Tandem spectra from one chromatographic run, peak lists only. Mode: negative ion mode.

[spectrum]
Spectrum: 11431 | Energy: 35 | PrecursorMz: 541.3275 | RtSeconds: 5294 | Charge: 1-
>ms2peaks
481.2748,1.00
523.3360,0.06

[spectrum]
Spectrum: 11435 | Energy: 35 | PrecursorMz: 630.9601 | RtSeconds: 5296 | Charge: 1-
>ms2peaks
200.2166,0.43
231.0037,0.14
269.0004,0.16
280.8459,1.00
319.1859,0.42
331.1005,0.24
335.1162,0.13
369.0620,0.36
381.0487,0.41
394.1973,0.11
431.0090,0.20
543.2846,0.57
563.2175,0.18
572.4589,0.22
584.4930,0.17
586.9573,0.18
588.0614,0.20
595.2878,0.18

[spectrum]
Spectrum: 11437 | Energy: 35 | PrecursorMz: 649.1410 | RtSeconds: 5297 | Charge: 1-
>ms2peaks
209.0637,0.05
269.2314,0.05
460.3689,0.11
493.6551,0.10
559.9684,0.05
562.9913,0.05
566.1261,0.07
587.6227,0.11
593.5627,0.05
603.8972,0.11
605.3689,0.27
606.3083,1.00
630.9598,0.12
631.6830,0.32
632.2834,0.09
633.6793,0.05
636.1782,0.04

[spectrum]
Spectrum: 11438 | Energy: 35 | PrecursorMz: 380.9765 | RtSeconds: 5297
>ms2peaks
118.8775,0.12
169.1352,0.10
180.0355,0.22
231.1207,0.64
249.2906,0.14
293.2638,0.36
296.3502,0.25
317.3621,0.13
321.3889,0.26
334.7088,0.36
335.4061,0.24
336.7980,0.47
338.2219,0.15
339.3000,0.49
345.1613,0.13
353.0124,0.12
362.7083,0.45
363.3728,1.00

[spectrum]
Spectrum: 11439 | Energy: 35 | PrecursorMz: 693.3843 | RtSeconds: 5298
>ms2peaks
207.2301,0.08
249.0416,0.27
253.1062,0.05
279.1624,0.07
299.3578,0.07
412.9412,0.07
443.1081,0.35
457.0516,0.05
461.3666,1.00
567.4481,0.08
604.5183,0.07
631.6805,0.08
633.6102,0.05
647.2669,0.17
648.5572,0.07
660.8399,0.10
673.2532,0.07
675.2407,0.13

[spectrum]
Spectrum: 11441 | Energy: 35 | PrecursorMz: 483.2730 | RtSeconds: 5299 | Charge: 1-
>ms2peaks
227.1119,0.06
255.2316,1.00
391.1930,0.04
395.3828,0.04
439.1153,0.05
465.4837,0.11

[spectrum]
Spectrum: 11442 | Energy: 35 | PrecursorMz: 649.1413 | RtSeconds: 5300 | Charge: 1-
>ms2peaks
314.1006,0.10
448.9501,0.09
460.2276,0.12
476.2866,0.17
566.3397,0.06
567.2062,0.08
577.7356,0.14
579.8746,0.09
593.3246,0.11
603.8705,0.27
604.5476,0.12
605.9783,1.00
606.6940,0.10
613.2950,0.11
614.8171,0.12
630.9481,0.09
631.9083,0.30
632.8342,0.13

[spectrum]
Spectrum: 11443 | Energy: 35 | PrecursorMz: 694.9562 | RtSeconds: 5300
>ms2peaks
461.0981,0.06
462.2231,0.07
631.0078,1.00
676.8077,0.06

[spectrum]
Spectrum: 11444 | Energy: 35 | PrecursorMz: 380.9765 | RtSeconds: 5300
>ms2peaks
118.9146,0.09
168.8970,0.11
191.1422,0.08
216.9193,0.08
240.1211,0.07
249.1249,0.06
267.2727,0.12
308.3542,0.07
309.2618,0.07
317.6775,0.09
321.0133,0.06
331.3923,0.11
333.3019,0.10
337.3916,1.00
341.0799,0.12
345.1904,0.08
362.3406,0.59
363.4333,0.52

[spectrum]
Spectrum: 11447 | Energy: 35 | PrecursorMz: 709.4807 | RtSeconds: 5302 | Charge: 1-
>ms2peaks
279.2703,1.00
280.3065,0.42
447.2906,0.12
448.3030,0.06

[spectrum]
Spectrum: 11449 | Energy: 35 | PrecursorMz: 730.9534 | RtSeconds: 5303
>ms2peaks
280.9618,1.00
311.3506,0.64
325.3165,0.40
332.9932,0.75
381.1680,0.39
495.1759,0.43
530.4445,0.40
563.3460,0.76
581.0346,0.56
606.6265,0.31
613.1663,0.43
639.4837,0.40
647.1086,0.50
652.1844,0.92
666.1529,0.41
689.2621,0.52
712.5628,0.48
713.6957,0.62

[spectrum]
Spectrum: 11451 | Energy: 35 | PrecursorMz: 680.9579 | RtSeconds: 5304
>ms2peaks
281.0687,0.36
309.0005,0.36
314.8842,0.16
330.9975,0.27
338.3084,0.15
380.9768,0.35
465.4353,0.16
481.1082,0.36
563.2613,0.14
620.5342,0.34
634.1989,0.29
636.1193,1.00
637.2232,0.17
647.5446,0.15
649.4694,0.15
662.3795,0.16
663.4998,0.49
666.1596,0.19

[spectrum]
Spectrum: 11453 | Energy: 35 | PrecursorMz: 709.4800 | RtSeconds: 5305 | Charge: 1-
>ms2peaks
279.2277,1.00
447.2239,0.16

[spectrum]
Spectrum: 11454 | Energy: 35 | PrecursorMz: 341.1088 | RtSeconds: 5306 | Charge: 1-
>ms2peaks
113.0196,0.30
119.0755,0.08
143.0069,0.20
160.8648,0.14
178.9332,1.00
183.1135,0.28
184.0380,0.17
185.0445,0.07
253.2065,0.07
255.1457,0.06
279.3330,0.12
281.1549,0.12
297.3151,0.37
299.3097,0.05
312.1832,0.07
322.3442,0.27
323.3877,0.83
325.0930,0.31

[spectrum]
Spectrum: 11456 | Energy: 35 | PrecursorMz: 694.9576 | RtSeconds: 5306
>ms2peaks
461.3549,0.04
462.3360,0.04
630.9711,1.00
648.9562,0.06
677.2995,0.04

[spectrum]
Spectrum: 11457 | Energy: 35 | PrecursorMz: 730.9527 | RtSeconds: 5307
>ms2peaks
269.0637,0.84
279.3347,0.67
331.1774,1.00
381.0797,0.60
431.0558,0.31
495.4612,0.31
499.1328,0.70
521.3666,0.38
531.2880,0.32
546.2526,0.31
580.9252,0.33
652.4534,0.45
684.4311,0.84
686.4035,0.48
703.8502,0.70
707.2967,0.74
712.4002,0.85
715.2227,0.37

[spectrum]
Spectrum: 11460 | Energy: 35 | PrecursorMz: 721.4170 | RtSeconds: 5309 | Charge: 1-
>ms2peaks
255.2636,0.18
291.2008,0.10
467.4743,0.07
485.3481,0.04
587.2956,0.04
663.9773,0.04
703.3976,1.00

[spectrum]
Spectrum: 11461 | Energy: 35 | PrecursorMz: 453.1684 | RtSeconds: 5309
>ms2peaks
174.9743,0.85
189.1724,0.05
255.3009,0.30
273.2825,0.05
311.3672,0.15
335.4111,0.09
339.3830,0.14
355.2203,0.47
357.1420,0.10
367.0285,0.06
393.3192,0.09
398.9548,0.28
407.3033,1.00
408.3241,0.14
409.2796,0.28
417.1030,0.14
435.3655,0.28

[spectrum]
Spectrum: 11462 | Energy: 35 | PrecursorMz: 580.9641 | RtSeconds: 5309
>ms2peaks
280.9643,0.09
319.0656,0.21
330.9587,0.17
373.1960,0.07
381.0472,0.22
482.0967,0.08
501.7132,0.08
507.6116,0.07
518.4390,0.14
519.4295,0.17
520.3554,0.12
534.2476,0.08
536.4263,0.08
537.2103,0.17
544.5128,0.08
552.8228,0.11
562.0054,0.33
563.2453,1.00

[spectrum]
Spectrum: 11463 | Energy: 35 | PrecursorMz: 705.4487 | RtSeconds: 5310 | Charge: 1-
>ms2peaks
277.2639,1.00
279.3058,0.09
445.2748,0.06
455.2275,0.04
469.3130,0.11
471.2172,0.04
553.1517,0.05
563.6063,0.09
601.9580,0.04
619.0526,0.07
644.8503,0.08
658.7387,0.04
659.4799,0.08
661.0274,0.25
670.2936,0.10
676.7652,0.05
683.0463,0.04
687.4858,0.32

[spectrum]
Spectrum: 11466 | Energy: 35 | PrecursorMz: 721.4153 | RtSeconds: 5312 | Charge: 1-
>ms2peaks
255.3205,0.22
291.3056,0.11
467.5160,0.05
503.5159,0.06
703.4791,1.00

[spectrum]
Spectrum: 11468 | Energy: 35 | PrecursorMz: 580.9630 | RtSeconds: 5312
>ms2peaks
280.9690,0.25
285.2537,0.12
331.1827,0.11
337.1491,0.11
365.2066,0.16
381.1345,0.39
428.6772,0.10
518.7086,0.14
519.5593,0.30
520.9092,0.16
534.7137,0.20
535.5720,0.28
537.4623,0.14
544.5351,0.11
551.2523,0.11
559.9401,0.10
562.5239,0.30
563.3494,1.00

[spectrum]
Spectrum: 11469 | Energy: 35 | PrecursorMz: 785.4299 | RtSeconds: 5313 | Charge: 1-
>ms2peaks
251.1403,0.33
308.1057,0.18
316.3037,0.17
395.8067,0.26
421.0897,0.29
454.4846,1.00
455.2125,0.95
545.5172,0.26
604.9724,0.17
634.7070,0.17
704.9474,0.17
721.2822,0.17
723.4446,0.15
739.2344,0.85
741.1165,0.25
741.8064,0.30
749.3555,0.59
767.2872,0.42

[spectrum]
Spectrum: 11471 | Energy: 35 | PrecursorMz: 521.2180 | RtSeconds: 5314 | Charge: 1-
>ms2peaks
176.0818,0.22
191.0496,0.60
209.0739,0.16
212.2350,0.10
212.9442,0.09
227.1416,0.16
235.0487,1.00
270.2350,0.19
284.1826,0.44
285.2359,0.89
311.2589,0.14
329.3159,0.10
433.3624,0.50
475.2798,0.10
477.4318,0.75
502.5727,0.67
503.3970,0.63
506.2048,0.11

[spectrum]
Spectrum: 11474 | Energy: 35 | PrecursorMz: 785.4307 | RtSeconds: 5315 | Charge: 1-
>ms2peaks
266.9630,0.14
275.2551,0.08
425.7816,0.26
454.3035,1.00
455.2062,0.33
523.3761,0.10
569.4653,0.09
589.7007,0.08
623.1842,0.08
721.2570,0.15
725.5024,0.24
738.8984,0.12
739.6176,0.14
740.7387,0.13
749.2354,0.09
751.5067,0.21
765.1259,0.08
767.3475,0.41

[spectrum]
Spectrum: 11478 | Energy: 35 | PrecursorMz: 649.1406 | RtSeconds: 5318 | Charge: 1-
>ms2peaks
603.4563,0.05
605.2581,1.00
631.5688,0.05

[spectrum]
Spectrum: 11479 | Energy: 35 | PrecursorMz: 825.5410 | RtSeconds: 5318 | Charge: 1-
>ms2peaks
765.4902,0.12
766.3945,1.00

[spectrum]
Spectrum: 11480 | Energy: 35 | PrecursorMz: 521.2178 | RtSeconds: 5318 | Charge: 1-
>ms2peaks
149.0328,0.08
164.1261,0.10
176.0885,0.19
191.1300,0.40
209.0428,0.16
227.1223,0.08
235.0491,1.00
270.1547,0.26
284.1765,0.27
285.2426,0.88
311.2435,0.13
433.2645,0.33
437.2330,0.11
477.3749,0.30
502.5566,0.23
503.4832,0.31
504.4643,0.09
506.0353,0.09

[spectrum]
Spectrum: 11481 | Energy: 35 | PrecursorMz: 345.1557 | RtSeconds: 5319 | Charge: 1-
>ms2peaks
133.0087,0.06
159.1366,0.06
161.0194,0.46
183.0958,1.00
257.1370,0.07
279.0850,0.07
281.1214,0.36
283.3145,0.04
285.1198,0.04
301.1957,0.32
314.8927,0.12
327.2873,0.46
328.0981,0.09

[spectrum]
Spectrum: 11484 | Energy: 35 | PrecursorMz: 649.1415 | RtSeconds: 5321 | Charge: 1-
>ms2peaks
327.1134,0.05
591.4306,0.05
605.2292,1.00
630.4751,0.07
631.4695,0.15

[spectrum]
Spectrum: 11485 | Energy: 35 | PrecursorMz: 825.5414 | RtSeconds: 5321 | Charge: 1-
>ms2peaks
765.4194,0.06
766.4792,1.00

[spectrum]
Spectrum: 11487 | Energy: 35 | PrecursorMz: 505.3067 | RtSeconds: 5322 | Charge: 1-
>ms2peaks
307.2954,1.00

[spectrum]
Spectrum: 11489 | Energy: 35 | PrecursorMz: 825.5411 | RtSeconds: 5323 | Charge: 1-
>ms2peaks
765.3617,1.00

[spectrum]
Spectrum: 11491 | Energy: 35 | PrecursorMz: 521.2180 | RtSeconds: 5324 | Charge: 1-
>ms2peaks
150.1068,0.31
175.9815,0.40
191.0350,0.19
209.0812,0.38
235.1753,0.79
236.0803,0.45
270.1479,0.28
271.0517,0.26
284.0794,0.58
285.1502,0.50
286.1759,0.52
434.2700,0.38
476.2117,0.28
478.2540,0.22
503.3104,1.00
504.4193,0.45
505.5400,0.44
507.1935,0.39

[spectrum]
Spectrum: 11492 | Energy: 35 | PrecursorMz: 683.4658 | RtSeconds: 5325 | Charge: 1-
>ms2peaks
253.2104,0.14
277.2710,1.00
398.7603,0.05
405.2374,0.09
414.3033,0.05
423.0775,0.23
497.5477,0.10
523.4468,0.07
528.1462,0.04
603.6497,0.09
636.8232,0.10

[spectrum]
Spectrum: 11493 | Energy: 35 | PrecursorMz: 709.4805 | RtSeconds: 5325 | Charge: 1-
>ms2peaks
277.1671,0.05
279.1838,1.00
280.3232,0.94
373.0156,0.06
380.9421,0.08
385.4178,0.05
431.7530,0.11
433.3455,0.05
447.3729,0.09
448.3998,0.13
483.4460,0.04
621.8702,0.06
626.9685,0.06
639.1424,0.05
665.3029,0.07
683.3011,0.05
690.8720,0.15
693.3020,0.20

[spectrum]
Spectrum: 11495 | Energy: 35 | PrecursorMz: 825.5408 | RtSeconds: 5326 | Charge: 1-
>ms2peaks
765.3482,1.00

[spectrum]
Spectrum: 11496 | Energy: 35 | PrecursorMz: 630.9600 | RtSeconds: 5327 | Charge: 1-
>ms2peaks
199.0374,0.46
200.1288,0.51
218.9439,0.32
269.0569,0.33
281.0649,0.64
319.1171,0.20
331.0214,1.00
353.2405,0.27
368.9850,0.41
381.0978,0.81
430.9975,0.30
448.2904,0.16
481.1821,0.21
501.6870,0.19
508.2193,0.21
525.1699,0.17
563.2598,0.59
587.5200,0.32

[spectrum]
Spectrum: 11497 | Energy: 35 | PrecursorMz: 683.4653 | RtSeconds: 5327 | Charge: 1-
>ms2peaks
277.2734,1.00
279.3041,0.07
423.1749,0.12
437.4917,0.05
451.4258,0.05
567.6735,0.06
611.4188,0.05
647.3643,0.08
665.3716,0.08

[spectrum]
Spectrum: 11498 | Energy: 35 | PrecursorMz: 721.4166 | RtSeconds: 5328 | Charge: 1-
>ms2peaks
255.2885,0.35
292.2339,0.14
391.2222,0.06
405.3182,0.06
461.3351,0.05
464.3231,0.04
466.6797,0.05
468.4163,0.12
486.3940,0.07
662.2288,0.06
676.3419,0.06
678.4429,0.06
685.5709,0.08
686.5499,0.07
694.4449,0.06
703.5311,0.29
704.5566,1.00

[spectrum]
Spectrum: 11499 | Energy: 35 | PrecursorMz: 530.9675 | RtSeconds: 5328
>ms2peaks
231.1157,0.30
281.1111,1.00
331.1006,0.49
375.1340,0.26
381.0407,0.28
383.4725,0.32
434.1835,0.22
441.1296,0.32
455.3385,0.54
481.4936,0.25
485.2397,0.65
486.5548,0.24
492.0030,0.26
502.8898,0.25
511.0845,0.54
512.2239,0.22
513.4927,0.62
514.2886,0.44

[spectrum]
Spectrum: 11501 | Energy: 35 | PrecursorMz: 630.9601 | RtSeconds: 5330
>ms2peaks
218.9059,0.31
269.0672,0.30
281.2312,0.81
319.1699,0.83
331.1464,1.00
381.2004,0.88
416.5096,0.24
430.9231,0.76
448.3021,0.66
450.0328,0.24
546.4995,0.27
553.9531,0.31
563.0608,0.63
585.4197,0.35
586.3779,0.23
593.8698,0.30
612.3353,0.39
613.2895,0.43

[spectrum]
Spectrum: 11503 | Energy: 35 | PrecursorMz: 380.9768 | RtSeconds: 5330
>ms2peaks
168.9497,0.20
203.0293,0.10
213.1294,0.07
249.1714,0.27
253.1544,0.15
254.0826,0.06
263.1764,0.07
273.1795,0.06
277.1902,0.07
293.2247,0.43
295.1927,0.19
311.0773,0.12
320.7223,0.20
337.4183,0.80
348.9457,0.06
351.3902,0.10
362.3654,0.46
363.4070,1.00

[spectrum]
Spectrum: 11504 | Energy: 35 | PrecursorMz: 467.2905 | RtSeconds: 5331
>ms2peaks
269.2342,1.00
423.3249,0.05
449.2878,0.62
450.3612,0.15

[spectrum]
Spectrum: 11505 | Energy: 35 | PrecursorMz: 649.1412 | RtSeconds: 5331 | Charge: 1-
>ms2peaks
197.0022,0.14
319.2230,0.11
474.1008,0.10
503.5544,0.18
507.5499,0.08
515.9811,0.07
549.9498,0.10
564.3372,0.18
573.2820,0.15
590.3514,0.20
591.6716,0.15
595.3967,0.17
603.7441,0.17
605.6263,0.82
606.3018,1.00
631.5854,0.58
632.4776,0.47
633.6022,0.27

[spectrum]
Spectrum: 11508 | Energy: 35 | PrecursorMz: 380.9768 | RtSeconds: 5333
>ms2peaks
118.9762,0.19
164.9520,0.10
169.1302,0.18
230.8990,0.18
246.0034,0.07
249.0711,0.18
291.2760,0.13
319.3930,0.21
321.2607,0.09
323.7114,0.14
335.1897,0.31
336.2246,0.20
337.3116,1.00
351.4363,0.11
353.3861,0.18
362.2596,0.28
363.4128,0.89
364.3998,0.09

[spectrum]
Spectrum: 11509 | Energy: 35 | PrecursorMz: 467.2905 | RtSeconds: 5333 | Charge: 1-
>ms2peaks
269.2172,1.00
449.2892,0.48
450.3739,0.13
451.3415,0.04

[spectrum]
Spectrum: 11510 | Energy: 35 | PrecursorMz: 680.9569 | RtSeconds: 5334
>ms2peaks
235.1052,0.12
277.2295,1.00
280.9110,0.33
381.1447,0.39
405.1848,0.30
421.4048,0.19
449.2608,0.42
452.8913,0.13
518.9271,0.19
531.5190,0.21
577.1295,0.27
609.3661,0.15
617.3524,0.47
621.4800,0.21
636.0412,0.98
637.3661,0.56
651.4871,0.16
662.8279,0.46

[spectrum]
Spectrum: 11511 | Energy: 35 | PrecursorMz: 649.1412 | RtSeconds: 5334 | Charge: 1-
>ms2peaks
407.3526,0.11
432.3196,0.06
467.4059,0.05
485.2560,0.09
515.4804,0.08
518.5479,0.05
563.5334,0.04
568.6824,0.06
578.3194,0.04
587.4777,0.12
588.3665,0.15
604.0123,0.11
605.3398,0.16
606.2794,1.00
630.5306,0.05
631.9567,0.17

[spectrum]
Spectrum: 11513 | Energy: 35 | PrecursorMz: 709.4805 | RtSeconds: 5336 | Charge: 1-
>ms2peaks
279.2673,1.00
447.3544,0.12

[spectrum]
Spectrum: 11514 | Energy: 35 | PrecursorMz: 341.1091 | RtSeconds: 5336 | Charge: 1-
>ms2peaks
113.0175,0.20
118.9534,0.15
143.0973,0.18
160.9974,0.33
179.0123,0.97
183.0303,0.28
184.1042,0.19
185.1247,0.21
253.1139,0.09
257.1429,0.15
270.0039,0.10
295.3191,0.19
297.0842,0.79
299.1179,0.10
305.1488,0.08
322.2694,0.22
323.3792,1.00
325.2949,0.39

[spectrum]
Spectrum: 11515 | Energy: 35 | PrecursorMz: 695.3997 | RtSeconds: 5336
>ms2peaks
249.1921,0.08
445.2386,0.05
463.3216,0.13
631.0276,1.00
651.3477,0.07
677.6423,0.05

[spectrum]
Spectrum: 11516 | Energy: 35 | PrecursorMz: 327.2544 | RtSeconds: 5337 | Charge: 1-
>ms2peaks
309.2577,1.00

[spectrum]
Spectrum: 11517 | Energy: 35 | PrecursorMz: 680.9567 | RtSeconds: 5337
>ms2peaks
253.0321,0.31
278.3405,0.35
280.1170,0.25
281.1438,0.47
315.2881,0.50
330.9620,1.00
380.9053,0.23
403.1185,0.25
421.3160,0.51
447.0071,0.22
449.4024,0.70
537.1327,0.18
634.2466,0.50
636.6191,0.49
637.5676,0.38
640.4526,0.22
662.4843,0.96
663.4858,0.38

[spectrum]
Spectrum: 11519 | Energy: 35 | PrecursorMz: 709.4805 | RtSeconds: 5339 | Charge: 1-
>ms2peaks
279.2262,1.00
280.2722,0.28
447.3102,0.16
448.2828,0.06

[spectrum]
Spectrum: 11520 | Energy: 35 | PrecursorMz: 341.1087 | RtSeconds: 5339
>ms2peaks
112.9553,0.08
118.8987,0.13
130.9435,0.09
142.9648,0.08
149.0639,0.09
160.9029,0.07
178.9886,0.76
182.8995,0.19
184.0733,0.23
185.0301,0.11
279.3216,0.25
280.9928,0.22
283.1711,0.13
297.0438,0.63
305.3369,0.07
322.1412,0.14
323.2991,1.00
325.2117,0.36

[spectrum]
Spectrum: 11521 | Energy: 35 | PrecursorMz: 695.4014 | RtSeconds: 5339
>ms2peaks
445.4644,0.04
463.2650,0.16
631.0133,1.00
677.2676,0.04

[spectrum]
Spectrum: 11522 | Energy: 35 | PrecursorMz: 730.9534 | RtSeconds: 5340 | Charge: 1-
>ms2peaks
219.1172,0.70
325.0739,0.24
330.9068,0.30
386.3237,0.24
398.0648,0.24
401.9153,0.23
429.0877,0.23
465.0289,0.37
531.1795,0.79
548.6940,0.51
563.5959,0.33
596.9723,0.26
666.3572,0.39
669.1067,0.23
684.1683,0.64
686.4981,0.43
694.5540,0.27
713.3724,1.00

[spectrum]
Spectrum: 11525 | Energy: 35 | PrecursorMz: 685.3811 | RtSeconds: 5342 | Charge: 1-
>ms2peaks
249.1700,0.29
255.2819,0.08
277.2550,0.28
278.1854,0.12
325.6812,0.11
363.2845,0.07
395.2874,0.09
424.4212,0.13
431.3727,0.08
484.9532,0.09
587.3315,0.07
601.1990,0.12
638.4914,0.12
639.1783,1.00
640.9445,0.07
641.6364,0.07
649.3828,0.10
651.9561,0.08

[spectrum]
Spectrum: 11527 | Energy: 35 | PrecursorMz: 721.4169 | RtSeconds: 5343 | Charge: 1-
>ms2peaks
210.9855,0.07
291.2944,0.07
391.3320,0.09
442.9952,0.06
465.3496,0.06
467.4484,0.04
485.4275,0.15
583.3940,0.05
609.3312,0.08
641.4224,0.05
677.4121,0.07
702.7769,0.09
703.4448,1.00

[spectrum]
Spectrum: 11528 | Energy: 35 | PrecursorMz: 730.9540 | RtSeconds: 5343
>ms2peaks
324.9348,0.45
331.0047,0.41
435.5240,0.40
471.3604,0.34
495.2063,0.31
530.9734,0.33
540.9016,0.45
644.1080,0.39
663.3544,0.29
670.1677,0.35
684.1654,1.00
687.9428,0.34
689.3904,0.61
692.8166,0.79
694.2906,0.57
711.1280,0.40
712.5291,0.68
713.5321,0.64

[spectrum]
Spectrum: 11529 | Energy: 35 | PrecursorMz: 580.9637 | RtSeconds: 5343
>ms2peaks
281.0123,0.25
318.9525,0.14
331.0771,0.57
381.1273,0.59
391.7241,0.12
418.1319,0.27
481.1332,0.16
493.4507,0.29
512.9572,0.12
518.4733,0.37
521.4363,0.17
527.4838,0.23
536.5142,0.52
537.5731,0.46
544.2863,0.14
545.4682,0.18
562.5779,0.67
563.3962,1.00

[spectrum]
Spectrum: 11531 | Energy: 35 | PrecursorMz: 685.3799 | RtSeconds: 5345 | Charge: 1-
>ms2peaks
249.2038,0.15
255.3029,0.13
256.0845,0.14
277.3026,0.32
278.2649,0.25
407.1400,0.09
423.3809,0.05
485.2838,0.11
539.2178,0.07
621.4020,0.06
625.7004,0.06
639.1070,1.00
653.6190,0.06
665.1929,0.05
667.4355,0.10

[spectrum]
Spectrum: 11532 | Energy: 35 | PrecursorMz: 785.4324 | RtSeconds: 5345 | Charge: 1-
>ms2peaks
289.0749,0.16
401.3849,0.13
429.3586,0.34
454.0317,1.00
455.2279,0.64
587.3824,0.11
623.2697,0.14
642.0709,0.12
699.2038,0.10
707.3663,0.51
723.3669,0.18
727.3653,0.13
738.5363,0.13
739.7037,0.17
740.5461,0.22
749.5867,0.14
751.0693,0.11
767.6293,0.74

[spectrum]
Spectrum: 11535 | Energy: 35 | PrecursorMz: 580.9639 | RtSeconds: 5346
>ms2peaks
224.9769,0.07
281.0543,0.27
310.0748,0.07
319.0895,0.11
330.9840,0.22
381.0693,0.13
393.2919,0.07
431.0618,0.07
451.0723,0.09
459.4036,0.05
465.4308,0.06
512.4973,0.05
518.4315,0.05
535.4565,0.32
537.2556,0.24
544.0264,0.13
562.4418,0.67
563.4247,1.00

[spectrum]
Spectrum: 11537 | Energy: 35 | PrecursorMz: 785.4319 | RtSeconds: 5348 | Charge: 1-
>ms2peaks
255.1477,0.11
257.1000,0.11
284.1325,0.18
301.2265,0.15
366.7531,0.15
454.2134,1.00
455.2670,0.51
609.0449,0.34
636.4900,0.15
653.2855,0.12
664.4387,0.33
669.6398,0.17
683.8004,0.23
707.1155,0.25
710.0974,0.20
713.7980,0.17
725.2140,0.13
749.1210,0.40

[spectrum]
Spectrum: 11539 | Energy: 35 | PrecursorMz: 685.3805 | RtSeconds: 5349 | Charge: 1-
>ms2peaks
244.1036,0.05
249.2441,0.07
250.2648,0.13
256.1995,0.05
278.2964,0.13
281.1960,0.07
405.0309,0.07
408.0757,0.11
517.4767,0.05
530.3842,0.05
613.9365,0.06
625.3487,0.07
640.0071,1.00
641.3258,0.08
651.5320,0.05
667.5623,0.05
668.4430,0.06
671.2678,0.05

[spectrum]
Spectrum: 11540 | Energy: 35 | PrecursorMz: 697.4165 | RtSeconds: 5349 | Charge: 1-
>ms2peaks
277.2480,0.26
279.3453,0.26
280.1483,0.29
366.0643,0.14
443.4805,0.61
455.1147,0.19
481.2116,0.31
535.0491,0.32
551.7948,0.38
610.9807,0.20
617.3209,0.14
621.9297,0.14
629.5213,0.36
635.5383,0.16
651.1300,0.50
669.5441,0.14
678.7025,1.00
679.5310,0.60

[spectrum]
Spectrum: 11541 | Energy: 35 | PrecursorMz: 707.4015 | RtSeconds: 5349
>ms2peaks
203.2315,0.11
239.2944,0.09
249.2609,0.08
253.1093,0.11
277.2350,0.21
278.2625,0.14
293.3218,0.07
447.3445,0.06
457.2722,0.49
475.3738,1.00
546.2350,0.08
547.3542,0.07
607.6336,0.10
645.6996,0.09
663.1494,0.15
671.4185,0.11
686.9839,0.07
689.5509,0.25

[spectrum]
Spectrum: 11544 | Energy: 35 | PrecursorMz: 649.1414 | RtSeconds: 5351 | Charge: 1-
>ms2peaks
603.3019,0.07
605.1987,1.00
631.6986,0.07

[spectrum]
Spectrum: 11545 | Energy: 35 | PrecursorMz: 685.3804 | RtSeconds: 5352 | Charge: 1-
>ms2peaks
249.0957,0.11
255.2783,0.18
279.2488,0.21
339.3419,0.05
576.6979,0.07
600.0654,0.16
639.0037,0.11
640.0109,1.00
642.0999,0.06
658.5028,0.06
668.6994,0.08

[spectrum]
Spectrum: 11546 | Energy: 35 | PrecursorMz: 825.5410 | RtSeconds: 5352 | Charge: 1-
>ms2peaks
765.9069,0.29
766.5192,1.00

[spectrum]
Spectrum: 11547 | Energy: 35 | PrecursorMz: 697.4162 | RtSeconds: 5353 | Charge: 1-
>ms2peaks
253.1624,0.15
257.2696,0.13
366.9693,0.13
405.4454,0.18
431.3909,0.15
463.0343,0.15
463.9572,0.24
477.4739,0.17
499.6526,0.13
599.3511,0.24
613.3474,0.13
629.5735,0.13
632.2339,0.15
651.0804,0.27
674.0783,0.25
677.2628,0.16
678.4460,0.51
679.1668,1.00

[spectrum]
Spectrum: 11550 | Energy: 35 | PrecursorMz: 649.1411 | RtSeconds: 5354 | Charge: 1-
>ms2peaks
588.7231,0.04
605.1779,1.00
630.5997,0.04
631.4180,0.07

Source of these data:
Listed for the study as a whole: Petroselinum crispum, blank sample
Mass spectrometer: LTQ-FT (Thermo Fisher Scientific)
Sample: organism: Petroselinum crispum; tissue: shoot; treatment: greenhouse grown, 15N labeled; cultivar: Paramount
Data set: LC-MS analysis of parsley
